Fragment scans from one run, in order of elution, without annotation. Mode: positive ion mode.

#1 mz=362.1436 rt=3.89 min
280.845[100] | 283.932[72] | 312.200[74] | 323.107[72]

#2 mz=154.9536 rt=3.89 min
152.095[100]

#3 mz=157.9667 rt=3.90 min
156.975[1] | 157.057[1] | 157.065[1] | 157.088[6] | 157.105[1] | 157.136[2] | 158.005[43] | 158.063[1] | 158.075[1] | 158.096[100] | 158.117[1] | 158.153[1]

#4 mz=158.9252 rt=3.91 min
157.083[100]

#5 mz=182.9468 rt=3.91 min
156.176[54] | 157.103[49] | 158.154[56] | 159.962[63] | 163.860[91] | 167.010[99] | 173.176[93] | 173.851[100] | 182.946[60]

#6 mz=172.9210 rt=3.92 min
153.056[8] | 153.068[3] | 154.045[4] | 154.993[4] | 155.068[4] | 156.028[4] | 158.003[100] | 158.960[9] | 159.117[4]

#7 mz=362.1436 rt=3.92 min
154.086[66] | 173.142[48] | 185.039[54] | 189.129[38] | 193.938[68] | 197.816[35] | 208.848[46] | 235.146[38] | 236.144[72] | 236.863[34] | 251.204[39] | 259.099[45] | 264.102[35] | 276.945[34] | 279.004[41] | 283.082[100] | 304.894[44] | 322.143[92] | 322.885[39] | 323.116[52] | 326.223[55] | 326.687[41]

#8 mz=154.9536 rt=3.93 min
153.947[2] | 153.993[5] | 154.001[10] | 154.085[2] | 154.161[2] | 154.964[2] | 154.990[100] | 155.038[5] | 155.065[5] | 155.084[7] | 155.092[6] | 155.105[3] | 155.123[12] | 155.155[5]

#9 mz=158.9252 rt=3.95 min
158.003[63] | 158.060[1] | 158.097[100] | 158.122[3] | 158.147[4] | 158.170[1] | 158.961[10] | 158.980[2] | 158.998[1] | 159.006[4] | 159.062[1] | 159.072[1] | 159.089[3] | 159.101[13] | 159.116[8]

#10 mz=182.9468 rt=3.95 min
154.198[57] | 156.096[75] | 165.051[100] | 167.011[91] | 168.978[63] | 172.788[60]

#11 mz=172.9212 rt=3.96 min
152.057[3] | 153.052[8] | 154.053[5] | 154.985[3] | 155.091[3] | 158.002[100] | 158.964[5] | 159.100[4] | 170.030[5]

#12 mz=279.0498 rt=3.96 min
156.010[25] | 156.021[19] | 193.927[18] | 195.913[48] | 197.048[82] | 199.996[100] | 200.006[39] | 201.040[28] | 201.051[40] | 218.126[20] | 238.971[31] | 238.981[43] | 239.091[29] | 240.982[42] | 241.878[30]

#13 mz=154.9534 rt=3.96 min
151.035[100] | 152.092[60] | 153.062[80] | 153.072[73]

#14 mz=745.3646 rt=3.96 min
169.054[45] | 199.145[43] | 253.138[41] | 360.230[41] | 393.943[49] | 400.822[49] | 401.216[39] | 432.965[100] | 450.705[92] | 461.259[49] | 471.697[90] | 484.664[47] | 511.258[49] | 518.702[49] | 528.195[61] | 529.555[43] | 540.934[39] | 557.316[86] | 600.853[55] | 601.763[90] | 602.201[41] | 651.002[43]

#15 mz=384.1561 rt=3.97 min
151.107[34] | 153.076[57] | 210.083[41] | 229.051[43] | 236.836[39] | 255.843[43] | 257.905[47] | 278.301[41] | 285.099[51] | 287.131[100] | 288.361[37] | 297.166[40] | 305.135[44] | 306.831[39] | 311.857[54] | 315.870[40] | 321.077[50] | 323.850[51] | 327.860[39] | 328.226[51] | 334.859[39] | 346.036[47]

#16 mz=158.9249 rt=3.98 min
157.974[1] | 158.002[71] | 158.054[2] | 158.095[100] | 158.120[1] | 158.133[1] | 158.188[3] | 158.955[4] | 158.963[8] | 159.007[4] | 159.017[2] | 159.068[2] | 159.084[4] | 159.098[15] | 159.121[3] | 159.158[1]

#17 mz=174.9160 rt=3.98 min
156.968[10] | 158.001[100] | 158.960[9] | 158.969[8] | 159.002[6] | 159.103[5] | 159.889[4] | 161.045[3]

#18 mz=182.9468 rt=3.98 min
151.075[57] | 154.025[100] | 159.966[74]

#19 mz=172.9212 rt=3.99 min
153.056[6] | 154.118[3] | 155.083[3] | 155.092[6] | 156.039[3] | 158.003[100] | 158.110[5] | 158.968[10] | 159.012[4] | 159.100[4]

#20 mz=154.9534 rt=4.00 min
153.073[100]

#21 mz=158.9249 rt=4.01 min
157.074[100]

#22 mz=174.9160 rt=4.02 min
155.088[5] | 158.003[100] | 158.964[5] | 159.103[4]

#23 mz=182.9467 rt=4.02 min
155.088[100] | 161.126[48] | 172.115[35] | 178.993[35] | 181.095[33]

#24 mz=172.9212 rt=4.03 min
154.011[3] | 155.030[7] | 156.091[4] | 156.815[4] | 158.001[100] | 158.959[18] | 159.026[6] | 171.052[6]

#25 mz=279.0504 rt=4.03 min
156.012[5] | 197.047[9] | 200.000[15] | 201.044[5] | 238.977[4] | 239.089[100] | 240.088[7] | 240.102[7]

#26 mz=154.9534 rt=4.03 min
154.002[27] | 154.059[4] | 154.067[5] | 154.120[5] | 154.136[4] | 154.164[6] | 154.987[100] | 154.998[18] | 155.032[5] | 155.066[35] | 155.075[14] | 155.093[9] | 155.103[4] | 155.126[8] | 155.152[4]

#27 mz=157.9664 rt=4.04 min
155.059[100]

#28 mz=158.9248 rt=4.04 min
156.054[58] | 156.080[44] | 157.149[100]

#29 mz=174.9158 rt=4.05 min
151.105[7] | 155.977[7] | 156.029[11] | 157.999[100] | 158.006[82] | 158.095[10] | 158.959[44] | 159.103[6] | 161.095[15] | 172.817[7]

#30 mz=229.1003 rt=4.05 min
186.953[52] | 186.962[44] | 187.961[11] | 187.972[11] | 188.008[14] | 188.020[13] | 188.980[14] | 189.931[35] | 189.939[38] | 189.970[100] | 190.026[13] | 190.940[14] | 191.973[47]

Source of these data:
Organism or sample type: Zostera marina
Extract: surface-free whole leaf, methanol ASE
Method: UPLC-QTOF DDA MS/MS, 1 uL injection
Material: leaf
Study: Zostera 171106 CDWpeak 150-1200mz
Keywords: seagrass
